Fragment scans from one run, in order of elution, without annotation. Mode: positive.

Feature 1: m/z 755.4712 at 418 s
moz: 181.0834 I: 38
moz: 257.0846 I: 33
moz: 301.0712 I: 33
moz: 319.0820 I: 66
moz: 331.1543 I: 40
moz: 333.1338 I: 35
moz: 347.0759 I: 35
moz: 365.0880 I: 35
moz: 375.1436 I: 43
moz: 377.1606 I: 35
moz: 431.2102 I: 34
moz: 699.4041 I: 39
moz: 753.4576 I: 104
moz: 755.4702 I: 999

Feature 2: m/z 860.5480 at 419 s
moz: 415.1794 I: 20
moz: 471.2379 I: 19
moz: 527.3004 I: 17
moz: 802.4715 I: 21
moz: 804.4875 I: 28
moz: 858.5334 I: 627
moz: 860.5486 I: 999

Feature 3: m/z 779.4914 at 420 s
moz: 123.0407 I: 5
moz: 277.1077 I: 5
moz: 649.3558 I: 8
moz: 721.4116 I: 14
moz: 722.4167 I: 6
moz: 723.4285 I: 36
moz: 724.4305 I: 16
moz: 777.4760 I: 249
moz: 779.4910 I: 999

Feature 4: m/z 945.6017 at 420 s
moz: 137.0581 I: 9
moz: 181.0867 I: 12
moz: 197.0793 I: 10
moz: 209.0746 I: 10
moz: 237.1084 I: 8
moz: 255.1234 I: 11
moz: 279.1583 I: 10
moz: 407.2419 I: 28
moz: 488.2962 I: 19
moz: 889.5464 I: 17
moz: 941.6011 I: 86
moz: 942.6064 I: 76
moz: 943.6147 I: 23
moz: 945.6001 I: 999

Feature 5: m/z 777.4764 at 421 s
moz: 123.0430 I: 5
moz: 279.1587 I: 13
moz: 647.3362 I: 10
moz: 665.3442 I: 6
moz: 703.4047 I: 7
moz: 714.4932 I: 6
moz: 721.4126 I: 54
moz: 722.4186 I: 17
moz: 723.4240 I: 32
moz: 724.4289 I: 12
moz: 774.5135 I: 36
moz: 775.5157 I: 22
moz: 777.4753 I: 999

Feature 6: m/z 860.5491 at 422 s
moz: 123.0425 I: 19
moz: 181.0845 I: 11
moz: 251.1295 I: 10
moz: 255.1214 I: 11
moz: 267.1229 I: 11
moz: 279.1574 I: 10
moz: 283.1156 I: 9
moz: 295.1545 I: 12
moz: 415.1781 I: 22
moz: 471.2390 I: 17
moz: 527.2979 I: 16
moz: 804.4908 I: 22
moz: 858.5331 I: 134
moz: 860.5488 I: 999

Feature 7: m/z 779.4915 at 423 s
moz: 123.0424 I: 6
moz: 137.0578 I: 5
moz: 649.3563 I: 10
moz: 721.4189 I: 14
moz: 722.4168 I: 5
moz: 723.4266 I: 38
moz: 724.4321 I: 15
moz: 776.5217 I: 6
moz: 777.4766 I: 196
moz: 779.4915 I: 999

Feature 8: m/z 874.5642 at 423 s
moz: 816.4872 I: 30
moz: 818.5029 I: 21
moz: 872.5499 I: 873
moz: 874.5643 I: 999

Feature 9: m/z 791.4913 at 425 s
moz: 279.1564 I: 6
moz: 661.3539 I: 6
moz: 735.4283 I: 42
moz: 736.4320 I: 18
moz: 737.4376 I: 6
moz: 791.4910 I: 999

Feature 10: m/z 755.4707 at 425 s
moz: 123.0419 I: 13
moz: 137.0564 I: 8
moz: 195.0963 I: 6
moz: 197.0791 I: 7
moz: 209.0786 I: 9
moz: 237.1110 I: 9
moz: 257.0804 I: 9
moz: 331.1532 I: 6
moz: 397.1817 I: 6
moz: 625.3351 I: 6
moz: 699.4067 I: 38
moz: 700.4078 I: 20
moz: 753.4522 I: 18
moz: 755.4698 I: 999

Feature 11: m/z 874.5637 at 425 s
moz: 123.0405 I: 20
moz: 791.4901 I: 25
moz: 813.5502 I: 21
moz: 816.4813 I: 32
moz: 818.5021 I: 23
moz: 872.5478 I: 999
moz: 874.5630 I: 884

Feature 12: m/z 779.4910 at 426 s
moz: 123.0410 I: 72
moz: 137.0573 I: 25
moz: 181.0831 I: 24
moz: 209.0764 I: 28
moz: 255.1218 I: 26
moz: 277.1073 I: 34
moz: 295.1183 I: 50
moz: 329.1554 I: 24
moz: 353.1603 I: 27
moz: 721.4086 I: 31
moz: 723.4197 I: 44
moz: 776.5192 I: 65
moz: 777.4782 I: 320
moz: 779.4915 I: 999

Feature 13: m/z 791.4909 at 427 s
moz: 661.3557 I: 7
moz: 735.4279 I: 50
moz: 736.4312 I: 19
moz: 791.4908 I: 999

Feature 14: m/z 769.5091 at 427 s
moz: 269.0819 I: 230
moz: 287.0930 I: 329
moz: 305.1019 I: 186
moz: 315.0868 I: 714
moz: 333.0969 I: 999
moz: 343.1547 I: 247
moz: 351.1083 I: 602
moz: 361.0929 I: 212
moz: 371.1493 I: 319
moz: 379.1026 I: 583
moz: 389.1599 I: 731
moz: 435.1658 I: 292
moz: 445.2228 I: 668
moz: 767.4681 I: 189

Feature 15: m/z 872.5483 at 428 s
moz: 123.0434 I: 34
moz: 181.0835 I: 36
moz: 195.1006 I: 29
moz: 209.0801 I: 33
moz: 237.1108 I: 50
moz: 239.1280 I: 23
moz: 267.1233 I: 29
moz: 295.1508 I: 26
moz: 455.2261 I: 25
moz: 619.4246 I: 40
moz: 791.4926 I: 56
moz: 812.5323 I: 43
moz: 813.5591 I: 61
moz: 872.5481 I: 999

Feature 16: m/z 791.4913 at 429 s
moz: 661.3572 I: 8
moz: 735.4279 I: 48
moz: 736.4320 I: 21
moz: 737.4389 I: 5
moz: 788.5222 I: 9
moz: 791.4915 I: 999

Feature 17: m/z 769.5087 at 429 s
moz: 241.0869 I: 300
moz: 269.0816 I: 999
moz: 287.0919 I: 223
moz: 315.0871 I: 180
moz: 315.1612 I: 247
moz: 343.1557 I: 590
moz: 371.1499 I: 323
moz: 389.1604 I: 190
moz: 389.2322 I: 166
moz: 417.2288 I: 684
moz: 445.2230 I: 439
moz: 491.3007 I: 228
moz: 519.2959 I: 336
moz: 767.4670 I: 173

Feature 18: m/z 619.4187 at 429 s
moz: 123.0424 I: 28
moz: 137.0565 I: 23
moz: 197.0778 I: 18
moz: 209.0796 I: 19
moz: 211.0956 I: 15
moz: 255.1240 I: 26
moz: 267.1205 I: 16
moz: 323.1485 I: 14
moz: 329.1554 I: 22
moz: 540.0004 I: 16
moz: 563.3535 I: 27
moz: 617.4022 I: 135
moz: 617.4772 I: 25
moz: 619.4195 I: 999

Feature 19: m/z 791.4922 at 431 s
moz: 661.3561 I: 11
moz: 735.4290 I: 46
moz: 736.4329 I: 20
moz: 791.4919 I: 999

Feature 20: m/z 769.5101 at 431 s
moz: 241.0862 I: 198
moz: 269.0810 I: 999
moz: 270.0852 I: 177
moz: 287.0922 I: 184
moz: 315.0868 I: 148
moz: 315.1588 I: 261
moz: 343.1564 I: 542
moz: 371.1489 I: 213
moz: 389.2327 I: 173
moz: 417.2278 I: 523
moz: 445.2235 I: 301
moz: 491.3004 I: 194
moz: 519.2971 I: 217
moz: 767.4752 I: 366

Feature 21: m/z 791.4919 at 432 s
moz: 123.0420 I: 15
moz: 137.0574 I: 18
moz: 197.0787 I: 21
moz: 209.0803 I: 20
moz: 235.1309 I: 14
moz: 255.1180 I: 15
moz: 329.1589 I: 12
moz: 403.1984 I: 12
moz: 519.3669 I: 15
moz: 735.4283 I: 52
moz: 736.4354 I: 21
moz: 788.5411 I: 33
moz: 789.5471 I: 22
moz: 791.4911 I: 999

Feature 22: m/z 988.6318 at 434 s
moz: 123.0411 I: 9
moz: 137.0580 I: 6
moz: 197.0802 I: 7
moz: 211.0947 I: 6
moz: 329.1558 I: 5
moz: 499.2537 I: 6
moz: 614.4423 I: 6
moz: 932.5751 I: 12
moz: 986.6194 I: 87
moz: 988.6333 I: 999

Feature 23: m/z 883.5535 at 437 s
moz: 123.0409 I: 12
moz: 181.0849 I: 14
moz: 197.0772 I: 8
moz: 237.1112 I: 7
moz: 253.1052 I: 8
moz: 255.1226 I: 9
moz: 385.1867 I: 10
moz: 443.2249 I: 7
moz: 825.4672 I: 8
moz: 827.4901 I: 17
moz: 828.4974 I: 8
moz: 881.5408 I: 110
moz: 881.6393 I: 15
moz: 883.5543 I: 999

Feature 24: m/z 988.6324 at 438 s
moz: 930.5558 I: 8
moz: 932.5690 I: 19
moz: 933.5698 I: 8
moz: 986.6166 I: 310
moz: 988.6317 I: 999

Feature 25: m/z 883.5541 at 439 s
moz: 123.0431 I: 19
moz: 181.0844 I: 28
moz: 195.1004 I: 17
moz: 197.0785 I: 15
moz: 209.0796 I: 22
moz: 237.1078 I: 15
moz: 255.1207 I: 19
moz: 283.1181 I: 15
moz: 827.4901 I: 36
moz: 828.4922 I: 16
moz: 881.4329 I: 18
moz: 881.5332 I: 92
moz: 881.6373 I: 49
moz: 883.5533 I: 999

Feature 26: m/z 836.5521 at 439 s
moz: 123.0410 I: 97
moz: 137.0561 I: 91
moz: 181.0822 I: 72
moz: 195.0996 I: 82
moz: 197.0785 I: 96
moz: 209.0786 I: 98
moz: 255.1198 I: 71
moz: 329.1630 I: 105
moz: 443.2235 I: 75
moz: 586.3408 I: 104
moz: 688.4038 I: 163
moz: 689.4037 I: 89
moz: 734.4875 I: 112
moz: 836.5513 I: 999

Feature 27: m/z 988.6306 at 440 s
moz: 123.0428 I: 23
moz: 137.0587 I: 9
moz: 164.0792 I: 7
moz: 181.0833 I: 12
moz: 197.0793 I: 12
moz: 209.0809 I: 9
moz: 211.0913 I: 12
moz: 237.1133 I: 8
moz: 431.1974 I: 12
moz: 545.2667 I: 8
moz: 930.5385 I: 8
moz: 932.5659 I: 16
moz: 986.6154 I: 266
moz: 988.6301 I: 999

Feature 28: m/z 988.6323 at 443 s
moz: 123.0420 I: 144
moz: 137.0575 I: 82
moz: 181.0828 I: 96
moz: 193.0843 I: 70
moz: 195.0984 I: 60
moz: 197.0784 I: 87
moz: 221.1084 I: 55
moz: 223.0919 I: 75
moz: 237.1095 I: 109
moz: 253.1031 I: 54
moz: 283.1193 I: 53
moz: 311.1474 I: 85
moz: 986.6183 I: 268
moz: 988.6318 I: 999

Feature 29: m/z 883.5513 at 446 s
moz: 137.0576 I: 11
moz: 181.0851 I: 9
moz: 197.0809 I: 11
moz: 223.0950 I: 11
moz: 237.1112 I: 9
moz: 295.1502 I: 9
moz: 385.1662 I: 11
moz: 459.2382 I: 14
moz: 487.2337 I: 11
moz: 561.3041 I: 8
moz: 827.4920 I: 26
moz: 828.4922 I: 20
moz: 881.5364 I: 15
moz: 883.5522 I: 999

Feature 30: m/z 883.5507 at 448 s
moz: 123.0416 I: 17
moz: 179.0686 I: 8
moz: 181.0827 I: 8
moz: 195.0975 I: 12
moz: 209.0784 I: 8
moz: 237.1078 I: 8
moz: 251.0882 I: 8
moz: 253.1422 I: 8
moz: 255.1202 I: 11
moz: 295.1530 I: 9
moz: 827.4921 I: 22
moz: 828.4838 I: 18
moz: 881.5365 I: 23
moz: 883.5516 I: 999

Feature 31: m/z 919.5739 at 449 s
moz: 863.5124 I: 24
moz: 864.5142 I: 13
moz: 865.5147 I: 5
moz: 916.5966 I: 6
moz: 919.5732 I: 999

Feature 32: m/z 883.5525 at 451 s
moz: 123.0409 I: 115
moz: 193.0823 I: 51
moz: 197.0783 I: 83
moz: 209.0783 I: 87
moz: 211.0956 I: 92
moz: 237.1101 I: 59
moz: 251.0866 I: 67
moz: 253.1048 I: 51
moz: 285.1334 I: 58
moz: 295.1512 I: 82
moz: 423.1920 I: 48
moz: 443.2276 I: 51
moz: 881.5256 I: 55
moz: 883.5525 I: 999

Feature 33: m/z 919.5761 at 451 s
moz: 266.1500 I: 6
moz: 279.1591 I: 6
moz: 863.5104 I: 27
moz: 864.5125 I: 11
moz: 916.6243 I: 10
moz: 917.6177 I: 8
moz: 919.5757 I: 999

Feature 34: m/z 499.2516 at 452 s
moz: 123.0423 I: 999
moz: 137.0567 I: 552
moz: 181.0849 I: 643
moz: 183.0622 I: 384
moz: 193.0842 I: 681
moz: 195.1000 I: 783
moz: 197.0785 I: 368
moz: 209.0793 I: 360
moz: 223.0939 I: 501
moz: 235.1330 I: 362
moz: 237.1126 I: 480
moz: 255.1185 I: 732
moz: 497.2660 I: 364
moz: 499.2580 I: 403

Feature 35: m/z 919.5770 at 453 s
moz: 181.0842 I: 6
moz: 195.0984 I: 7
moz: 197.0796 I: 6
moz: 209.0790 I: 7
moz: 223.0955 I: 8
moz: 253.1107 I: 6
moz: 255.1203 I: 11
moz: 311.1484 I: 7
moz: 789.4397 I: 6
moz: 863.5131 I: 26
moz: 864.5191 I: 11
moz: 916.6131 I: 27
moz: 917.6220 I: 14
moz: 919.5768 I: 999

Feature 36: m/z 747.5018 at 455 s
moz: 123.0427 I: 38
moz: 137.0579 I: 30
moz: 195.0978 I: 21
moz: 197.0803 I: 27
moz: 237.1107 I: 19
moz: 255.1220 I: 35
moz: 329.1557 I: 25
moz: 385.1844 I: 23
moz: 691.4348 I: 43
moz: 692.4440 I: 25
moz: 693.4564 I: 34
moz: 744.5381 I: 23
moz: 745.4872 I: 104
moz: 747.5013 I: 999

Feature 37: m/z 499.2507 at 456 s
moz: 123.0418 I: 999
moz: 137.0573 I: 336
moz: 163.0726 I: 261
moz: 181.0840 I: 666
moz: 195.0985 I: 356
moz: 197.0781 I: 288
moz: 209.0793 I: 317
moz: 223.0952 I: 419
moz: 237.1084 I: 495
moz: 251.1225 I: 259
moz: 255.1216 I: 462
moz: 267.1215 I: 272
moz: 497.2425 I: 262
moz: 499.2486 I: 255

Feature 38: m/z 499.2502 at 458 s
moz: 123.0414 I: 999
moz: 137.0577 I: 576
moz: 179.0667 I: 366
moz: 181.0840 I: 809
moz: 195.0999 I: 563
moz: 209.0799 I: 414
moz: 223.0949 I: 330
moz: 235.1342 I: 342
moz: 237.1113 I: 780
moz: 251.1259 I: 313
moz: 255.1204 I: 707
moz: 267.1158 I: 326
moz: 295.1524 I: 395
moz: 369.1900 I: 366

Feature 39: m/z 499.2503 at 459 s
moz: 121.0621 I: 308
moz: 123.0407 I: 999
moz: 137.0577 I: 456
moz: 181.0842 I: 634
moz: 195.0987 I: 429
moz: 197.0775 I: 328
moz: 209.0797 I: 465
moz: 237.1096 I: 531
moz: 251.1292 I: 348
moz: 253.1039 I: 274
moz: 255.1192 I: 500
moz: 295.1511 I: 382
moz: 497.2741 I: 288
moz: 499.2549 I: 300

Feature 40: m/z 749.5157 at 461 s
moz: 123.0417 I: 30
moz: 137.0571 I: 37
moz: 205.0881 I: 38
moz: 233.0825 I: 34
moz: 251.0916 I: 97
moz: 255.1204 I: 31
moz: 269.1030 I: 90
moz: 270.1029 I: 26
moz: 575.3553 I: 26
moz: 687.4784 I: 56
moz: 688.4877 I: 30
moz: 693.4496 I: 34
moz: 747.5004 I: 495
moz: 749.5154 I: 999

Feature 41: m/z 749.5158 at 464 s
moz: 123.0410 I: 107
moz: 137.0571 I: 129
moz: 195.0988 I: 72
moz: 197.0777 I: 63
moz: 209.0784 I: 60
moz: 237.1112 I: 64
moz: 251.0930 I: 249
moz: 255.1215 I: 64
moz: 267.1215 I: 58
moz: 269.1018 I: 61
moz: 329.1569 I: 65
moz: 385.1878 I: 67
moz: 747.4977 I: 425
moz: 749.5143 I: 999

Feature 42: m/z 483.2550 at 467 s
moz: 121.0627 I: 397
moz: 123.0408 I: 924
moz: 137.0576 I: 722
moz: 165.0561 I: 384
moz: 179.0682 I: 430
moz: 181.0839 I: 947
moz: 193.0845 I: 514
moz: 195.0976 I: 484
moz: 209.0786 I: 799
moz: 223.0953 I: 700
moz: 237.1084 I: 999
moz: 255.1224 I: 394
moz: 481.2377 I: 398
moz: 483.2527 I: 500

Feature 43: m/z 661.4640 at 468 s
moz: 123.0419 I: 100
moz: 181.0858 I: 52
moz: 195.0992 I: 57
moz: 197.0789 I: 93
moz: 209.0774 I: 57
moz: 225.0757 I: 340
moz: 226.0809 I: 52
moz: 489.3181 I: 110
moz: 549.3394 I: 97
moz: 601.4439 I: 188
moz: 602.4464 I: 72
moz: 658.4996 I: 252
moz: 659.5098 I: 128
moz: 661.4646 I: 999

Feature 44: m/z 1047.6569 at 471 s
moz: 123.0406 I: 9
moz: 137.0557 I: 13
moz: 195.1031 I: 9
moz: 197.1188 I: 10
moz: 209.0807 I: 17
moz: 235.1309 I: 9
moz: 255.1216 I: 13
moz: 281.1403 I: 9
moz: 387.1978 I: 11
moz: 515.2483 I: 18
moz: 551.2839 I: 9
moz: 991.5958 I: 12
moz: 1044.6826 I: 8
moz: 1047.6578 I: 999

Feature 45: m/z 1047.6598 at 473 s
moz: 123.0425 I: 23
moz: 181.0801 I: 11
moz: 193.0835 I: 11
moz: 221.1135 I: 12
moz: 251.0857 I: 11
moz: 253.1049 I: 11
moz: 255.1142 I: 12
moz: 311.1463 I: 16
moz: 573.2894 I: 12
moz: 593.2623 I: 11
moz: 991.5956 I: 23
moz: 1044.6854 I: 13
moz: 1045.4955 I: 12
moz: 1047.6588 I: 999

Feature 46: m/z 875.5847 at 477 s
moz: 123.0427 I: 31
moz: 137.0573 I: 27
moz: 195.1001 I: 27
moz: 197.0796 I: 21
moz: 223.0967 I: 32
moz: 237.1095 I: 22
moz: 251.1288 I: 23
moz: 255.1205 I: 30
moz: 267.1220 I: 22
moz: 311.1490 I: 20
moz: 385.1786 I: 21
moz: 441.2089 I: 19
moz: 873.5688 I: 116
moz: 875.5838 I: 999

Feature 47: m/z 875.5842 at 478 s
moz: 123.0427 I: 44
moz: 137.0563 I: 23
moz: 181.0841 I: 23
moz: 193.0823 I: 20
moz: 195.0997 I: 24
moz: 237.1111 I: 21
moz: 255.1194 I: 22
moz: 267.1236 I: 30
moz: 269.1341 I: 20
moz: 295.1512 I: 21
moz: 311.1454 I: 23
moz: 819.5275 I: 23
moz: 873.5739 I: 83
moz: 875.5843 I: 999

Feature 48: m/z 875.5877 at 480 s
moz: 123.0433 I: 36
moz: 137.0585 I: 20
moz: 153.0522 I: 23
moz: 181.0854 I: 24
moz: 195.0983 I: 17
moz: 197.0778 I: 36
moz: 209.0827 I: 34
moz: 255.1209 I: 21
moz: 267.1215 I: 40
moz: 329.1625 I: 20
moz: 385.1853 I: 23
moz: 819.5255 I: 20
moz: 873.5678 I: 57
moz: 875.5867 I: 999

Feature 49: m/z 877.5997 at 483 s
moz: 123.0426 I: 24
moz: 137.0569 I: 25
moz: 181.0847 I: 28
moz: 197.0785 I: 22
moz: 223.0925 I: 18
moz: 237.1108 I: 27
moz: 251.1274 I: 24
moz: 255.1203 I: 23
moz: 459.2142 I: 19
moz: 874.5636 I: 25
moz: 875.4462 I: 24
moz: 875.5053 I: 18
moz: 875.5854 I: 447
moz: 877.6003 I: 999

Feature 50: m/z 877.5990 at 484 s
moz: 123.0425 I: 40
moz: 181.0834 I: 22
moz: 195.1043 I: 26
moz: 197.0783 I: 25
moz: 237.1102 I: 31
moz: 251.1271 I: 22
moz: 255.1219 I: 40
moz: 267.1210 I: 20
moz: 295.1526 I: 17
moz: 325.1635 I: 20
moz: 459.2257 I: 18
moz: 821.5359 I: 19
moz: 875.5827 I: 245
moz: 877.5988 I: 999

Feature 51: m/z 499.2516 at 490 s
moz: 123.0412 I: 999
moz: 137.0575 I: 411
moz: 177.0874 I: 316
moz: 179.0682 I: 332
moz: 181.0827 I: 634
moz: 195.0996 I: 422
moz: 197.0810 I: 540
moz: 209.0787 I: 553
moz: 223.0975 I: 456
moz: 235.1327 I: 459
moz: 237.1117 I: 413
moz: 251.1271 I: 348
moz: 255.1218 I: 595
moz: 309.1700 I: 358

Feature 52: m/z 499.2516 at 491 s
moz: 123.0413 I: 999
moz: 137.0572 I: 310
moz: 181.0833 I: 562
moz: 195.1010 I: 601
moz: 197.0806 I: 443
moz: 223.0965 I: 442
moz: 235.1326 I: 308
moz: 237.1115 I: 440
moz: 251.1263 I: 219
moz: 253.1062 I: 225
moz: 255.1200 I: 408
moz: 293.1352 I: 219
moz: 295.1472 I: 270
moz: 499.2538 I: 247

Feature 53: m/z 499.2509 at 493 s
moz: 123.0422 I: 999
moz: 137.0571 I: 397
moz: 181.0836 I: 897
moz: 195.0986 I: 643
moz: 197.0792 I: 661
moz: 209.0802 I: 526
moz: 223.0956 I: 445
moz: 235.1299 I: 435
moz: 237.1099 I: 627
moz: 251.1268 I: 466
moz: 253.1410 I: 414
moz: 255.1191 I: 562
moz: 295.1536 I: 392
moz: 499.2497 I: 392

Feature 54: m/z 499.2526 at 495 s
moz: 121.0632 I: 320
moz: 123.0416 I: 999
moz: 179.0698 I: 318
moz: 181.0855 I: 759
moz: 193.0847 I: 288
moz: 195.1005 I: 423
moz: 197.0801 I: 422
moz: 209.0798 I: 406
moz: 223.0956 I: 299
moz: 237.1113 I: 405
moz: 251.0914 I: 286
moz: 253.1050 I: 287
moz: 255.1211 I: 598
moz: 309.1668 I: 288

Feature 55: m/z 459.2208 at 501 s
moz: 121.0626 I: 159
moz: 123.0414 I: 322
moz: 137.0569 I: 244
moz: 165.0524 I: 116
moz: 179.0677 I: 163
moz: 181.0830 I: 285
moz: 183.0628 I: 128
moz: 195.0989 I: 104
moz: 197.0800 I: 140
moz: 253.1057 I: 106
moz: 255.1208 I: 369
moz: 269.1367 I: 245
moz: 329.1580 I: 134
moz: 457.3519 I: 999

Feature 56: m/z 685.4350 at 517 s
moz: 685.4349 I: 999

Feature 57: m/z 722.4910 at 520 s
moz: 439.2048 I: 25
moz: 495.2650 I: 101
moz: 496.2706 I: 30
moz: 551.3281 I: 94
moz: 552.3348 I: 38
moz: 607.3915 I: 95
moz: 608.3942 I: 46
moz: 663.4545 I: 43
moz: 664.4597 I: 24
moz: 685.4351 I: 999
moz: 686.4385 I: 206

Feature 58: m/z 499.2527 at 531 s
moz: 121.0633 I: 545
moz: 123.0429 I: 999
moz: 165.0522 I: 283
moz: 179.0690 I: 274
moz: 179.1070 I: 294
moz: 181.0861 I: 672
moz: 195.0994 I: 595
moz: 209.0794 I: 554
moz: 223.0956 I: 501
moz: 237.1114 I: 418
moz: 251.1273 I: 434
moz: 255.1238 I: 522
moz: 295.1530 I: 317
moz: 497.2754 I: 365

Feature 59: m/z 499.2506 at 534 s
moz: 123.0411 I: 999
moz: 137.0573 I: 684
moz: 181.0835 I: 799
moz: 183.0611 I: 398
moz: 193.0849 I: 408
moz: 195.0984 I: 592
moz: 197.0789 I: 508
moz: 209.0793 I: 513
moz: 235.1318 I: 402
moz: 237.1106 I: 706
moz: 251.1255 I: 535
moz: 255.1210 I: 582
moz: 295.1505 I: 425
moz: 309.1670 I: 411

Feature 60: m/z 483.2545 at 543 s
moz: 123.0413 I: 876
moz: 137.0570 I: 503
moz: 177.0882 I: 480
moz: 181.0836 I: 999
moz: 195.1009 I: 522
moz: 197.0817 I: 513
moz: 209.0801 I: 886
moz: 221.1154 I: 782
moz: 235.1298 I: 483
moz: 237.1110 I: 971
moz: 255.1223 I: 483
moz: 279.1202 I: 484
moz: 295.1531 I: 721
moz: 481.2772 I: 471

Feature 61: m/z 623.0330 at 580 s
moz: 311.9438 I: 44
moz: 331.9541 I: 75
moz: 351.9579 I: 71
moz: 393.9724 I: 84
moz: 413.9751 I: 67
moz: 415.9776 I: 119
moz: 455.9850 I: 158
moz: 475.9955 I: 128
moz: 477.9876 I: 330
moz: 540.0044 I: 721
moz: 540.9999 I: 79
moz: 558.0181 I: 307
moz: 602.0226 I: 46
moz: 623.0320 I: 999

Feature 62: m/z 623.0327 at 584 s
moz: 269.9380 I: 48
moz: 287.9489 I: 52
moz: 331.9539 I: 107
moz: 393.9696 I: 233
moz: 413.9744 I: 80
moz: 415.9736 I: 106
moz: 455.9878 I: 153
moz: 457.9830 I: 49
moz: 475.9922 I: 159
moz: 477.9897 I: 230
moz: 540.0064 I: 865
moz: 541.0078 I: 65
moz: 558.0167 I: 254
moz: 623.0341 I: 999

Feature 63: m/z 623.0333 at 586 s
moz: 311.9471 I: 43
moz: 331.9549 I: 70
moz: 351.9557 I: 73
moz: 393.9698 I: 161
moz: 413.9772 I: 103
moz: 415.9740 I: 124
moz: 455.9865 I: 181
moz: 475.9919 I: 186
moz: 477.9884 I: 247
moz: 478.9894 I: 43
moz: 540.0072 I: 824
moz: 541.0080 I: 89
moz: 558.0196 I: 243
moz: 623.0325 I: 999

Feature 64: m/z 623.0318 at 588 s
moz: 329.9598 I: 65
moz: 331.9554 I: 66
moz: 351.9619 I: 64
moz: 393.9700 I: 142
moz: 413.9815 I: 120
moz: 415.9741 I: 120
moz: 455.9820 I: 222
moz: 457.9865 I: 70
moz: 475.9938 I: 219
moz: 477.9896 I: 338
moz: 540.0053 I: 885
moz: 541.0039 I: 95
moz: 558.0171 I: 327
moz: 623.0331 I: 999

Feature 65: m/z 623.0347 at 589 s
moz: 289.9467 I: 50
moz: 331.9521 I: 44
moz: 351.9637 I: 60
moz: 353.9548 I: 41
moz: 393.9716 I: 202
moz: 413.9788 I: 67
moz: 415.9770 I: 86
moz: 455.9928 I: 116
moz: 475.9942 I: 100
moz: 477.9896 I: 308
moz: 540.0053 I: 642
moz: 541.0018 I: 83
moz: 558.0149 I: 244
moz: 623.0311 I: 999

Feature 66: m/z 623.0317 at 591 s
moz: 287.9493 I: 51
moz: 289.9429 I: 59
moz: 331.9504 I: 58
moz: 351.9572 I: 75
moz: 393.9723 I: 156
moz: 413.9777 I: 134
moz: 415.9727 I: 93
moz: 455.9868 I: 92
moz: 475.9909 I: 154
moz: 477.9919 I: 371
moz: 540.0060 I: 999
moz: 541.0073 I: 152
moz: 558.0148 I: 241
moz: 623.0311 I: 999

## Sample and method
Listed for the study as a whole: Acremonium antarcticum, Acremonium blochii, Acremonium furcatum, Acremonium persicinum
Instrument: impact HD
Study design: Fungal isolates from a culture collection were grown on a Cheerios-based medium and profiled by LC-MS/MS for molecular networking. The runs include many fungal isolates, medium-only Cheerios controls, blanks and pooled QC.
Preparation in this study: Fungi grown on Cheerios-based medium, extracted, analysed by LC-MS/MS on a Bruker impact HD QTOF.
This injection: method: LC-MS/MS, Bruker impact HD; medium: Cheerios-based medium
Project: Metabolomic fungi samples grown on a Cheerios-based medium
